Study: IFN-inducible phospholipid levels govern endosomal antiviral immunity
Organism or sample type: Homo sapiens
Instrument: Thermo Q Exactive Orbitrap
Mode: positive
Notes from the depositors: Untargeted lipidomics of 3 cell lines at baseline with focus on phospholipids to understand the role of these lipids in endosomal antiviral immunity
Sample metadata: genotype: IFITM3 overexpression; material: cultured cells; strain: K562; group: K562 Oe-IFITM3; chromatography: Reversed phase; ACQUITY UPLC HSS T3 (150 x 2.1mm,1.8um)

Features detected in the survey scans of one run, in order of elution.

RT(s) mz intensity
236 272.222 6.1e3
236 204.090 5.9e3
238 240.916 6.0e3
238 156.042 9.6e3
238 142.991 7.8e3
238 151.123 7.1e3
238 300.974 6.8e3
238 253.180 6.7e3
240 270.206 9.9e3
240 180.045 6.4e3
240 238.061 7.9e3
240 207.138 5.9e3
241 362.957 7.8e3
241 186.185 7.3e3
241 690.499 5.9e3
242 242.089 6.6e3
242 790.587 6.5e3
242 183.102 6.4e3
242 559.424 6.1e3
243 219.054 9.9e3
243 646.474 9.6e3
243 241.180 6.3e3
243 466.176 5.8e3
244 240.232 6.8e4
244 281.943 9.8e3
244 237.990 8.8e3
244 177.139 6.0e3
244 155.101 6.0e3
244 185.173 5.8e3
245 179.035 2.1e4
245 155.148 1.7e4
245 169.164 7.9e3
246 401.341 1.3e4
246 398.924 1.0e4
246 156.079 7.3e3
247 180.904 1.3e4
247 602.448 1.3e4
247 141.133 1.3e4
247 578.903 8.6e3
247 259.961 6.3e3
249 546.374 6.9e3
249 290.269 4.0e4
249 327.078 9.6e3
251 558.422 1.5e4
251 502.348 8.7e3
251 400.351 6.7e3
253 238.228 6.7e3
254 514.396 1.9e4
254 291.243 1.3e4
255 300.914 1.1e4
255 141.134 9.2e3
255 278.992 6.8e3
255 263.237 6.5e3
255 183.113 6.1e3
256 384.334 6.8e3
256 183.149 5.8e3
256 237.138 7.6e3
256 446.237 6.5e3
258 470.369 2.3e4
258 496.900 9.1e3
258 277.216 5.8e3
260 132.134 1.4e4
260 175.148 6.0e3
260 302.974 8.3e3
260 235.201 7.6e3
260 141.091 7.4e3
260 239.164 6.0e3
260 327.201 5.9e3
262 426.343 2.3e4
262 132.096 5.8e3
262 275.258 1.9e4
262 355.215 1.8e4
262 292.285 1.8e4
262 156.102 7.8e3
262 247.004 7.5e3
262 155.100 5.8e3
263 169.177 9.0e3
264 186.912 1.4e4
264 213.185 6.7e3
264 218.191 6.1e3
265 270.316 1.5e4
266 416.268 3.5e4
266 336.311 2.6e4
266 382.317 1.6e4
266 141.133 1.3e4
266 429.290 6.9e3
267 357.147 3.8e4
267 223.064 3.7e4
267 319.285 3.0e4
267 343.154 1.9e4
267 401.207 1.6e4
267 297.083 1.3e4
267 460.294 4.4e4
267 163.075 3.3e4
267 380.337 2.6e4
267 512.416 1.9e4
267 363.311 1.5e4
267 477.107 8.0e3
267 226.905 6.4e3
269 424.364 2.1e4
269 468.390 1.9e4
269 504.321 1.8e4
269 365.136 1.0e4
269 628.958 7.3e3
269 204.175 6.6e3
269 515.008 7.3e3
271 318.300 1.5e4
271 178.159 6.8e3
271 154.098 5.8e3
271 321.264 1.1e4
271 278.992 6.6e3
273 202.000 6.1e3
273 704.514 6.9e3
273 257.267 6.2e3
274 219.175 8.6e3
274 169.164 7.4e3
274 516.209 5.8e3
275 262.150 9.4e3
275 239.201 8.3e3
275 400.351 7.4e3
276 288.254 2.7e4
276 660.489 1.5e4
276 169.177 8.6e3
276 362.957 6.4e3
277 285.290 7.2e3
277 142.086 5.9e3
278 162.009 6.7e3
278 314.269 5.8e3
278 440.268 2.0e4
278 634.425 8.7e3
278 576.374 6.5e3
280 616.463 3.0e4
280 708.489 1.4e4
280 612.414 8.4e3
280 384.334 7.2e3
280 227.212 5.9e3
280 155.149 1.9e4
280 235.170 1.8e4
280 495.427 9.7e3
280 183.102 6.5e3
280 189.139 6.3e3
280 151.087 5.8e3
282 590.399 1.2e4
282 186.185 7.5e3
284 572.437 4.1e4
284 141.133 1.3e4
284 155.163 8.8e3
284 141.146 6.8e3
284 664.464 1.8e4
284 568.388 1.5e4
284 183.194 7.4e3
284 180.045 5.9e3
284 232.145 5.9e3
284 210.197 5.9e3
284 227.164 5.8e3
284 156.079 5.8e3
285 139.050 6.4e3
286 335.126 1.4e4
286 126.092 7.4e3
287 313.144 3.5e4
287 620.437 2.2e4
287 214.180 6.9e3
288 528.411 5.3e4
288 184.057 6.3e3
288 142.145 6.0e3
289 546.374 1.9e4
289 141.134 1.4e4
289 1030.689 9.4e3
291 524.361 2.4e4
291 167.118 7.0e3
291 576.411 2.4e4
291 987.665 1.1e4
291 188.144 8.3e3
291 486.357 6.0e3
291 178.159 5.9e3
291 496.900 5.9e3
293 484.385 4.8e4
293 213.185 6.3e3
293 502.348 3.8e4
293 237.138 9.4e3
293 139.087 6.9e3
293 241.180 5.9e3
295 358.343 1.1e4
295 300.290 6.5e4
295 986.663 2.0e4
295 443.305 1.1e4
295 238.061 7.0e3
295 421.335 6.7e3
295 132.147 5.9e3
296 371.163 5.2e4
296 942.636 4.4e4
296 532.385 2.5e4
296 132.133 2.1e4
296 141.133 1.6e4
296 491.122 9.7e3
296 183.177 9.4e3
296 317.115 9.1e3
296 139.039 7.7e3
296 263.237 7.3e3
297 371.327 9.7e4
